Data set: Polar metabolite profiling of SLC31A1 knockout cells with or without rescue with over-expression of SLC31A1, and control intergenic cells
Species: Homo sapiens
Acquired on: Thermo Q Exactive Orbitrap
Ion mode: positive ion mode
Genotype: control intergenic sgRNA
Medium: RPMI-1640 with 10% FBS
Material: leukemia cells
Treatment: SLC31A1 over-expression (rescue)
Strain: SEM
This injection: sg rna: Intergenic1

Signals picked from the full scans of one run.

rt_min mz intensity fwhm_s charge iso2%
1.99 443.199 1.2e6 16 - -
1.99 475.227 1.2e6 13 - -
1.99 113.060 1.1e6 8 - -
1.99 273.144 1.1e6 13 - -
1.99 214.180 1.1e6 11 - -
1.99 479.286 1.1e6 8 - -
1.99 374.204 1.0e6 13 - -
1.99 457.216 9.1e5 9 - -
1.99 209.154 8.4e5 11 - -
1.99 402.211 7.6e5 14 - -
1.99 652.413 6.7e5 8 - -
2.02 277.150 2.8e6 10 - -
2.02 224.165 2.5e6 11 - -
2.02 477.243 1.5e6 11 - -
2.02 158.092 1.5e6 16 - -
2.02 564.360 1.3e6 9 - -
2.02 367.231 1.2e6 11 - -
2.02 180.138 1.0e6 13 - -
2.02 207.159 9.6e5 10 - -
2.02 330.202 8.7e5 11 - -
2.02 102.128 8.2e5 21 - -
2.04 159.076 3.7e6 10 - -
2.04 159.113 3.5e6 16 - -
2.04 520.333 3.3e6 8 - -
2.04 476.307 3.3e6 10 - -
2.04 275.135 3.2e6 10 - -
2.04 393.210 3.1e6 11 - -
2.04 307.161 2.7e6 10 - -
2.04 445.216 2.6e6 13 1 -
2.04 505.211 2.5e6 6 - -
2.04 352.133 2.4e6 8 - -
2.04 188.103 2.0e6 11 - -
2.04 483.282 1.9e6 14 - -
2.04 381.163 1.8e6 10 - -
2.04 356.014 1.8e6 10 - -
2.04 156.077 1.8e6 16 - -
2.04 226.107 1.7e6 24 - -
2.04 421.026 1.7e6 10 - -
2.04 563.316 1.6e6 6 - -
2.04 438.268 1.6e6 6 - -
